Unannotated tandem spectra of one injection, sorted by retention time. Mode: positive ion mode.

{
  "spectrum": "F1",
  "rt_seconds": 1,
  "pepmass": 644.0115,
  "moz": [602.024,622.032,644.012],
  "height": [22,8,100]
}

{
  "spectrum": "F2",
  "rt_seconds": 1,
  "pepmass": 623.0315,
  "moz": [269.922,289.929,331.943,351.950,393.962,395.959,413.970,415.966,455.983,457.980,475.989,477.985,540.004,541.005,558.016,623.032],
  "height": [4,4,10,7,19,4,13,11,17,5,17,35,85,9,27,100]
}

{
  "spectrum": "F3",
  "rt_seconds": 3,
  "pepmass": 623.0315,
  "moz": [289.930,291.924,331.942,351.949,353.946,393.963,413.970,415.966,455.982,457.979,475.988,477.985,540.004,541.008,558.015,623.032],
  "height": [5,4,10,7,4,16,12,11,15,5,18,30,88,8,28,100]
}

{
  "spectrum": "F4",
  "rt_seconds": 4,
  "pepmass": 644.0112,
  "moz": [317.486,602.022,603.035,644.009],
  "height": [6,35,9,100]
}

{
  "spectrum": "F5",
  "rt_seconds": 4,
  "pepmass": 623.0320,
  "moz": [289.929,331.944,333.938,351.950,373.954,393.964,395.958,413.970,415.966,455.983,457.977,475.989,477.986,540.003,541.006,558.015,623.031],
  "height": [5,8,4,7,4,18,3,11,10,16,6,17,29,83,10,26,100]
}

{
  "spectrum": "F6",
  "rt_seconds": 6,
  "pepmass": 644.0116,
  "moz": [602.022,644.008],
  "height": [33,100]
}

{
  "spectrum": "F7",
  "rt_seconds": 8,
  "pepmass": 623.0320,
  "moz": [289.930,290.915,331.943,351.950,353.947,393.962,413.970,415.965,455.982,457.979,475.989,477.985,478.986,540.004,541.006,558.015,623.032],
  "height": [5,4,9,5,4,18,12,10,16,5,18,29,4,79,9,27,100]
}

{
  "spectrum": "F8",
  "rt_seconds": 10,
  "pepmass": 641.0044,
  "moz": [582.017,602.030],
  "height": [21,100]
}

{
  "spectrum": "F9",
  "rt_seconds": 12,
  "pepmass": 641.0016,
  "moz": [582.016,602.022,603.028,622.022],
  "height": [15,100,17,18]
}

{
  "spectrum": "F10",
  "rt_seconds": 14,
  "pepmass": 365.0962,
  "moz": [138.996,157.009,175.031,187.033,193.034,203.031,204.039,211.002,211.049,212.999,229.014,231.011,235.048,249.066,265.062,327.103,328.106,365.096],
  "height": [5,5,6,4,6,40,3,4,5,3,4,4,5,6,7,16,5,100]
}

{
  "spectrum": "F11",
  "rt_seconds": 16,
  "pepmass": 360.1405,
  "moz": [68.994,80.997,84.992,87.007,91.004,96.994,99.010,108.997,115.007,127.009,145.023,163.035,172.026,187.033,205.048,206.028,206.050,239.026],
  "height": [7,8,100,7,8,45,16,26,8,81,96,20,12,14,16,7,7,9]
}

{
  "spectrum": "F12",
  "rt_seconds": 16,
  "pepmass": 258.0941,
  "moz": [86.060,98.950,104.074,118.055,124.009,124.970,125.013,157.008,166.038,184.051,193.033,235.048],
  "height": [21,14,71,5,57,100,6,4,11,56,4,4]
}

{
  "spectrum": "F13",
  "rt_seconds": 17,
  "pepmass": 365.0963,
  "moz": [121.035,127.012,138.946,139.047,149.033,175.035,185.018,187.032,191.000,201.016,203.033,205.046,209.013,211.047,232.981,265.061,363.080,365.096],
  "height": [3,3,3,7,4,14,6,5,5,5,27,6,6,3,5,4,4,100]
}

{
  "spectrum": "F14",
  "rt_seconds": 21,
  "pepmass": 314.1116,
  "moz": [84.009,93.035,96.995,97.030,102.021,109.034,112.008,121.034,136.034,137.037,139.048,140.051,154.024,164.031,176.033,210.985,228.995,314.116],
  "height": [15,14,19,7,8,8,11,57,100,13,62,10,8,17,9,10,15,21]
}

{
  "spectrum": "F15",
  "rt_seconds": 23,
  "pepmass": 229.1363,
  "moz": [70.026,84.046,96.046,98.026,114.024,114.058,124.046,140.041,142.059,143.062,170.056,172.073,229.136],
  "height": [22,9,8,6,5,6,12,5,100,4,5,5,90]
}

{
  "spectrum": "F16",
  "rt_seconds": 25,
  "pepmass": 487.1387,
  "moz": [139.049,175.034,229.052,247.064,275.059,305.052,307.066,309.082,333.066,335.061,336.074,353.073,355.085,469.125,470.127,471.141,473.154,487.138],
  "height": [2,4,1,1,2,5,3,1,1,6,1,5,1,2,1,2,1,100]
}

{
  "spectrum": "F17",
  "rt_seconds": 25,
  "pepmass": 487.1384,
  "moz": [99.010,121.035,136.032,141.028,175.034,275.062,305.048,306.053,307.067,309.079,311.098,335.064,336.064,353.076,469.126,471.139,473.159,487.138],
  "height": [2,2,1,1,6,4,6,1,3,2,1,9,3,5,2,2,2,100]
}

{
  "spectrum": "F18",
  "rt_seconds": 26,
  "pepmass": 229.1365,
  "moz": [70.026,96.047,114.024,124.047,126.062,142.059,143.061,229.137],
  "height": [16,12,12,5,5,100,7,81]
}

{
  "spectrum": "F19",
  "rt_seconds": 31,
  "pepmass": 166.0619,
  "moz": [91.019,93.036,103.021,104.025,120.050,121.053],
  "height": [10,5,75,7,100,12]
}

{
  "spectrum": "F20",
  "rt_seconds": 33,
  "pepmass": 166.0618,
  "moz": [77.002,79.017,91.019,93.035,103.021,104.025,120.050,121.054],
  "height": [6,5,12,9,97,8,100,9]
}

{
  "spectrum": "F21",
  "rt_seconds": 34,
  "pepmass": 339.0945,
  "moz": [94.978,120.050,140.041,166.060,206.085,337.077,339.093],
  "height": [6,10,6,8,8,8,100]
}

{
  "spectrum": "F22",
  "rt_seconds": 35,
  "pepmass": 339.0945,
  "moz": [120.048,120.998,130.020,141.066,256.248,337.074,339.096],
  "height": [8,6,6,5,10,11,100]
}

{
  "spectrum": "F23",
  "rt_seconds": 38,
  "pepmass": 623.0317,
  "moz": [269.922,289.929,331.942,333.939,351.950,353.946,393.963,395.960,413.970,415.965,455.983,457.979,475.990,477.985,540.004,541.006,558.014,623.032],
  "height": [4,6,11,5,8,5,21,5,13,12,18,6,21,36,92,11,30,100]
}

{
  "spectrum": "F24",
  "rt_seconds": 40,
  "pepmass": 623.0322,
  "moz": [269.922,289.929,290.914,331.943,351.950,353.946,393.963,395.959,413.970,415.966,455.983,457.977,475.989,477.985,540.003,541.008,558.016,623.031],
  "height": [4,7,4,11,8,4,20,4,14,14,17,7,21,36,93,9,29,100]
}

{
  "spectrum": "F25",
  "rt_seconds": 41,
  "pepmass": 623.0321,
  "moz": [289.931,290.913,331.943,351.950,353.946,373.955,393.963,413.969,415.966,455.982,457.978,475.989,477.985,478.983,540.003,541.006,558.014,623.031],
  "height": [7,4,11,8,4,4,21,13,12,20,6,21,35,4,83,10,30,100]
}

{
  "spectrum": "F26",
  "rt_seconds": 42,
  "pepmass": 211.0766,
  "moz": [81.032,91.019,95.052,103.021,104.029,105.037,106.041,117.040,132.028,133.036,136.025,147.055,165.066],
  "height": [6,8,10,11,17,57,8,6,100,28,6,7,9]
}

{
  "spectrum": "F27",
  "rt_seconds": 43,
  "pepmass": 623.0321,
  "moz": [125.963,269.922,287.933,289.928,331.942,351.949,373.956,393.963,413.969,415.966,455.982,457.979,475.989,477.984,540.003,541.006,558.015,623.031],
  "height": [4,5,4,7,11,9,5,21,14,12,17,7,22,33,91,10,29,100]
}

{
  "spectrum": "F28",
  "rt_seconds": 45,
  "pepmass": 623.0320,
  "moz": [269.922,289.930,290.913,331.942,351.951,373.956,393.963,413.970,415.965,455.983,457.978,475.989,477.985,478.984,540.003,541.006,558.015,623.031],
  "height": [4,6,4,11,8,4,21,12,13,17,5,19,32,4,86,11,29,100]
}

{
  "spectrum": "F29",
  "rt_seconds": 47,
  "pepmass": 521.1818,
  "moz": [229.016,283.032,341.110,369.111,503.167,504.186,519.172,521.182],
  "height": [4,4,13,4,10,5,7,100]
}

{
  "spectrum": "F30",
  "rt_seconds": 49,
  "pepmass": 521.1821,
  "moz": [299.134,341.111,503.163,519.161,521.181],
  "height": [6,10,6,13,100]
}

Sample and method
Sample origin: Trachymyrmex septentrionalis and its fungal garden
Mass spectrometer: impact HD
Extract: dichloromethane:methanol 2:1
Material: fungus garden
Latitude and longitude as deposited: 34.59 N, 78.45 W
Title: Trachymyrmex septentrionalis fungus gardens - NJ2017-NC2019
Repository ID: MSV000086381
